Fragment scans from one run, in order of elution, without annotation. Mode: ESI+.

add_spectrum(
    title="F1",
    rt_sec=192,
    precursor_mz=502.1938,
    msms=[(220.1192,100),(502.1926,45),(202.1084,44),(160.0616,25),(221.1221,14),(203.1115,8)]
)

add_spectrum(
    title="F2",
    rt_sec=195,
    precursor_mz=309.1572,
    msms=[(275.0916,100),(225.0758,73),(181.0496,71),(129.0259,43),(231.0657,34),(151.0390,24),(173.0520,20),(260.0683,20),(276.0951,15),(226.0789,9)]
)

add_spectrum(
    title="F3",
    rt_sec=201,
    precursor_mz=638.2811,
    msms=[(221.0814,100),(579.2095,18),(638.2806,17),(222.0841,15)]
)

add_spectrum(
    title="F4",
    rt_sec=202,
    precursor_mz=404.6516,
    msms=[(133.0434,100),(275.0919,31),(375.1118,16),(129.1019,13),(231.0673,12),(181.0514,11),(162.0207,11),(159.0863,10),(383.1175,9),(225.0806,9)]
)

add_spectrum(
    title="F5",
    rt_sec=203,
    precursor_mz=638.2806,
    msms=[(221.0805,100),(638.2811,50),(579.2070,19),(580.2069,10),(222.0851,10),(602.0236,6)]
)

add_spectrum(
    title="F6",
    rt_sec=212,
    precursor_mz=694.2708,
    msms=[(694.2680,100),(455.1346,62),(225.0770,47),(532.2172,43),(473.1440,41),(411.1073,40),(319.0830,40),(474.1496,16),(635.1944,15),(320.0847,15)]
)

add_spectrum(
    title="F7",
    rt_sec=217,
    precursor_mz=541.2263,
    msms=[(541.2258,100),(539.3252,18),(191.0698,11),(248.1303,10),(129.1366,7),(393.2859,7),(319.2010,6),(375.2345,5),(112.1146,5),(335.0957,5)]
)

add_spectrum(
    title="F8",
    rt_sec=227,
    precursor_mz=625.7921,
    msms=[(623.0308,100),(622.0280,54),(624.0325,19),(616.7856,12),(540.0069,11),(541.0079,9),(617.2883,9),(535.7592,7),(536.2619,6)]
)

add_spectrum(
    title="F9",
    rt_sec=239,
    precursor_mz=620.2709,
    msms=[(540.0055,100),(381.1339,61),(477.9896,37),(561.1968,34),(558.0153,28),(455.9872,22),(475.9939,22),(393.9701,20),(382.1369,17),(413.9769,13)]
)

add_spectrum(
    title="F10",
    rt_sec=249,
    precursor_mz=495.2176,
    msms=[(221.0812,100),(177.0549,17),(436.1430,17),(473.1440,12),(222.0845,12),(465.6815,7),(427.1384,6),(145.0281,6),(147.0444,6),(275.0915,5)]
)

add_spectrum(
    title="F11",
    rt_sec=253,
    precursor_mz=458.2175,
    msms=[(381.1335,100),(399.1433,31),(369.1340,29),(382.1372,28),(400.1474,9),(309.1127,8),(370.1359,8),(366.1100,7),(277.0868,6),(277.1223,5)]
)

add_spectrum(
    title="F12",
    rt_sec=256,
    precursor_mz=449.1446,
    msms=[(389.1064,100),(283.0628,98),(271.0595,86),(251.0373,47),(390.1083,28),(284.0666,19),(281.0509,17),(107.0500,15),(272.0638,14),(282.0538,11)]
)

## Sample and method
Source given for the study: food metagenome
Mass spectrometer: maXis
Preparation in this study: Ethanol extraction; C18 reversed-phase UPLC with Bruker maXis Impact QTOF mass spectrometry.
Study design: Untargeted metabolomics of food samples from a human diet study, extracted with ethanol and analysed by LC-MS on a QTOF instrument.
Method: C18 RP-UPLC, Bruker maXis Impact QTOF
Material: food
Extract: ethanol
Dataset: ONR - Human Diet - QTOF
Tags: food
Accession: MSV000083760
